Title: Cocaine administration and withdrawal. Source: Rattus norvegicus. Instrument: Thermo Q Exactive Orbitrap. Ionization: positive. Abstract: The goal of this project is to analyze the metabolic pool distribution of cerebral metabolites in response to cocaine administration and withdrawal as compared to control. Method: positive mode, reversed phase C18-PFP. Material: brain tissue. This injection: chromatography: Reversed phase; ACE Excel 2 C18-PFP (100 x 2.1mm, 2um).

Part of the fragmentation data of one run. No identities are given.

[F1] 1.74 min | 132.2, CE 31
86.1; I=100

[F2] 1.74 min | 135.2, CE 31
89.2; I=100
107.1; I=2

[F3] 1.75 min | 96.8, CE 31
55.1; I=27
67.1; I=6
68.1; I=27
69.2; I=100
78.0; I=7
79.3; I=43

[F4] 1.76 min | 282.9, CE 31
137.0; I=100
236.1; I=2
237.3; I=1
238.1; I=1
252.9; I=1
264.2; I=3
265.1; I=3
266.1; I=2
274.5; I=1

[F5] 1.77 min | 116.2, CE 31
70.1; I=100
83.1; I=1
84.1; I=3
87.1; I=1
88.2; I=2
97.1; I=3
98.1; I=3
116.2; I=1

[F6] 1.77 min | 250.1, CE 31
136.1; I=100
137.2; I=6
232.1; I=4

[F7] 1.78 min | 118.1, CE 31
72.1; I=100

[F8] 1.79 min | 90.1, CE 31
58.1; I=3
60.3; I=8
61.4; I=24
62.1; I=92
72.2; I=100
73.1; I=8

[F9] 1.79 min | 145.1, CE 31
85.1; I=100
86.2; I=6
99.2; I=3
103.1; I=5
127.1; I=45

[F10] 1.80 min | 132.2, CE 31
86.1; I=100

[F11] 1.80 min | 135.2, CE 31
89.1; I=100
107.1; I=3
117.1; I=1

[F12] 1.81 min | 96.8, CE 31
53.3; I=7
55.1; I=36
69.1; I=100
79.1; I=56
97.0; I=15

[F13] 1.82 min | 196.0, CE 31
70.1; I=7
89.1; I=23
107.1; I=3
133.1; I=22
137.2; I=3
138.2; I=47
150.2; I=3
151.2; I=8
153.2; I=3
154.2; I=5
163.9; I=100
166.4; I=2
167.2; I=2
168.1; I=2
177.0; I=15
178.1; I=13
179.1; I=4
186.6; I=3

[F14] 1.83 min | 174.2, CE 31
126.3; I=2
127.2; I=23
128.2; I=100
129.2; I=2
156.2; I=2
157.2; I=4

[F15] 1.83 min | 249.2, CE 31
81.1; I=15
85.1; I=24
95.2; I=22
109.3; I=8
113.2; I=27
121.2; I=7
122.2; I=15
137.1; I=100
138.2; I=12
153.1; I=5
176.2; I=9
178.1; I=45
179.3; I=9
193.2; I=6
221.2; I=18
230.2; I=5
231.1; I=7
249.3; I=27

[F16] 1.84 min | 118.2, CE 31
72.1; I=100

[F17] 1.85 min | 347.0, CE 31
128.2; I=5
174.1; I=100

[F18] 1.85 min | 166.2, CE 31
120.1; I=100
149.0; I=3

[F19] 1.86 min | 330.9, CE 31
120.2; I=5
166.1; I=100

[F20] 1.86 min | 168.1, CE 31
120.1; I=18
121.1; I=100
122.2; I=5
150.1; I=4

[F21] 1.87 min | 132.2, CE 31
86.2; I=100
103.0; I=3
104.1; I=4

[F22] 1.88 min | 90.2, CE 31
60.8; I=19
61.4; I=34
62.1; I=82
64.2; I=3
72.1; I=100
73.1; I=10
90.1; I=1

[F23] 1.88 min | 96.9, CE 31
55.3; I=26
68.2; I=10
69.2; I=100

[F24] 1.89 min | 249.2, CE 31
72.2; I=3
81.2; I=15
85.1; I=23
95.1; I=18
109.1; I=7
113.1; I=23
121.1; I=7
122.1; I=15
137.2; I=100
138.1; I=10
153.2; I=4
161.2; I=3
176.1; I=6
178.2; I=35
179.2; I=9
193.1; I=4
221.2; I=17
249.2; I=24

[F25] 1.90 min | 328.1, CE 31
310.2; I=100

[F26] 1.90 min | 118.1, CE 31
72.1; I=100

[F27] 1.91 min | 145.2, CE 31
85.1; I=100
86.1; I=6
99.1; I=3
103.1; I=5
127.1; I=49

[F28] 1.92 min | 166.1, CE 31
120.1; I=100
149.1; I=3

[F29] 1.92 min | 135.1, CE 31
89.2; I=100
107.0; I=2

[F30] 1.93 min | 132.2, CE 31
86.2; I=100

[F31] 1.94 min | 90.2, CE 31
60.3; I=5
61.5; I=48
62.2; I=55
72.1; I=100
73.0; I=4
90.2; I=4

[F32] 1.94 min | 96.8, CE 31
55.3; I=64
67.3; I=14
69.1; I=90
78.5; I=8
79.2; I=100

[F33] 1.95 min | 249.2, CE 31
81.1; I=13
85.1; I=22
95.2; I=16
109.2; I=5
113.1; I=25
121.2; I=8
122.2; I=19
137.1; I=100
138.2; I=9
148.1; I=4
153.1; I=4
161.2; I=4
176.2; I=7
178.1; I=37
179.2; I=8
193.2; I=4
221.2; I=19
249.2; I=22

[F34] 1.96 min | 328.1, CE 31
310.2; I=100

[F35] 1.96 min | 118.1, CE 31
72.1; I=100

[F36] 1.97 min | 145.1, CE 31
85.1; I=100
86.2; I=6
99.2; I=3
103.1; I=5
127.1; I=48

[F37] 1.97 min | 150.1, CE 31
103.1; I=3
104.1; I=10
105.1; I=2
107.2; I=2
114.0; I=1
121.1; I=18
122.2; I=4
123.1; I=4
131.1; I=10
132.2; I=18
133.0; I=100

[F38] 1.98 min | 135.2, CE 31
89.1; I=100
107.1; I=3
117.1; I=1

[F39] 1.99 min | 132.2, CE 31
86.1; I=100

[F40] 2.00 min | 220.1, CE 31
72.1; I=2
90.1; I=39
116.1; I=4
174.1; I=4
184.1; I=27
202.1; I=100

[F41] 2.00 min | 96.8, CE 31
55.1; I=11
67.3; I=13
68.1; I=9
69.1; I=100
79.2; I=55

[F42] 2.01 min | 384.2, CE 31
252.1; I=100
253.1; I=9

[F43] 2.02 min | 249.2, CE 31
72.2; I=3
81.1; I=11
85.2; I=21
95.1; I=16
109.1; I=6
113.0; I=23
121.2; I=7
122.2; I=16
137.1; I=100
138.2; I=11
161.2; I=3
176.2; I=6
178.1; I=35
179.1; I=8
193.3; I=4
221.2; I=15
222.2; I=3
249.2; I=21

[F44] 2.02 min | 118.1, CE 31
72.1; I=100

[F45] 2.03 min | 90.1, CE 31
55.5; I=1
59.9; I=1
60.9; I=15
61.9; I=88
72.0; I=100
73.1; I=8
73.7; I=1
90.1; I=1

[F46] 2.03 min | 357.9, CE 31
137.2; I=4
154.2; I=4
196.1; I=100
217.2; I=2
269.1; I=3
272.3; I=4
274.3; I=2
297.3; I=3
298.2; I=2
299.2; I=2
300.3; I=2
313.2; I=2
328.4; I=2
329.2; I=3
339.4; I=5
340.3; I=20
341.2; I=6
343.4; I=2

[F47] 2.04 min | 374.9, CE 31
157.2; I=18
185.2; I=15
223.2; I=28
271.2; I=15
272.2; I=72
274.3; I=26
299.0; I=75
300.1; I=19
301.4; I=14
314.2; I=36
315.3; I=21
340.1; I=54
345.6; I=19
346.8; I=33
356.3; I=59
357.4; I=100
358.2; I=74
366.7; I=16

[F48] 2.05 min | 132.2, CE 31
86.1; I=100

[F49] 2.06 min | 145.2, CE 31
85.1; I=100
86.2; I=7
99.1; I=3
103.1; I=6
127.1; I=46

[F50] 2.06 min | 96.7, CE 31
55.2; I=76
56.2; I=13
67.1; I=7
68.6; I=55
69.2; I=96
70.3; I=14
79.3; I=100

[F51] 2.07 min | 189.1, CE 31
132.2; I=20
143.1; I=100
171.0; I=57

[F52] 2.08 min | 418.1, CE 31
360.2; I=1
400.1; I=100
401.0; I=3
407.0; I=1

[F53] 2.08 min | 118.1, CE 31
72.2; I=100

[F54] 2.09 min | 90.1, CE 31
60.0; I=3
61.0; I=22
61.9; I=77
72.1; I=100
73.1; I=6
90.2; I=3

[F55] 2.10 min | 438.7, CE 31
135.1; I=3
152.1; I=31
153.2; I=2
176.2; I=3
194.2; I=3
205.3; I=1
206.2; I=2
223.2; I=100
224.3; I=13
354.3; I=1
355.7; I=4
360.7; I=2
369.8; I=2
378.3; I=2
405.4; I=2
410.5; I=2
420.1; I=3
421.3; I=1

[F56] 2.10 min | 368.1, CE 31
252.1; I=100
253.2; I=1
349.2; I=1

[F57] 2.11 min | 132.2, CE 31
86.2; I=100

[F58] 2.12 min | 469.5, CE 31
156.3; I=6
157.2; I=72
158.2; I=6
185.1; I=100
186.2; I=7
256.1; I=16
336.4; I=3
337.8; I=3
375.3; I=4
391.2; I=4
419.3; I=3
423.3; I=4
448.1; I=7
451.4; I=19
452.1; I=5
453.8; I=5
454.4; I=15
460.4; I=4

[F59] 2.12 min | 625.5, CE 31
256.1; I=6
391.1; I=8
419.1; I=12
503.3; I=41
503.9; I=21
504.5; I=6
532.1; I=5
540.1; I=9
540.8; I=5
563.3; I=8
564.1; I=100
571.8; I=12
572.6; I=11
579.7; I=10
601.4; I=7
607.4; I=17
608.0; I=15
613.5; I=5

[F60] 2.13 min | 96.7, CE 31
55.2; I=37
67.2; I=12
68.0; I=8
69.1; I=100
79.1; I=63
80.1; I=3
97.1; I=4

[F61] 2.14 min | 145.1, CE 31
85.1; I=100
86.1; I=6
99.1; I=3
103.1; I=5
127.1; I=45

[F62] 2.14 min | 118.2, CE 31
72.1; I=100

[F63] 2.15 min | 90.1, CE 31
57.6; I=3
58.2; I=1
59.9; I=2
61.4; I=30
62.1; I=61
72.1; I=100
73.2; I=8
90.2; I=4

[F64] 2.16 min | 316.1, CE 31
270.1; I=100
271.1; I=14

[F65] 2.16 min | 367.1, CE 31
229.1; I=11
271.1; I=3
331.2; I=11
349.1; I=100

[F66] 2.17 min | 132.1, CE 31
86.2; I=100

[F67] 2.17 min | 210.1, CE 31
191.2; I=20
192.1; I=100
193.1; I=34

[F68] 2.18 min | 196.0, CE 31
137.1; I=44
138.2; I=1
154.0; I=100
164.0; I=4
178.0; I=1
179.1; I=6

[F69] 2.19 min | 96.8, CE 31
54.9; I=20
69.2; I=100
79.2; I=14

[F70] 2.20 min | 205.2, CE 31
188.2; I=100

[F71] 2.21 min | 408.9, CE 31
146.1; I=2
188.1; I=23
205.2; I=100

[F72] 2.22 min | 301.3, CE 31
101.2; I=13
145.1; I=100
146.1; I=9
159.1; I=50
160.2; I=19
187.2; I=7
201.2; I=61
202.2; I=18
203.2; I=17
204.3; I=4
220.3; I=12
230.2; I=14
244.2; I=96
245.2; I=39
246.4; I=7
271.2; I=12
286.3; I=86
287.2; I=18

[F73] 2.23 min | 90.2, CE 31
58.6; I=1
60.2; I=2
61.7; I=100
70.3; I=1
72.1; I=80
73.2; I=7
90.1; I=3

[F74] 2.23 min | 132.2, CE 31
86.1; I=100
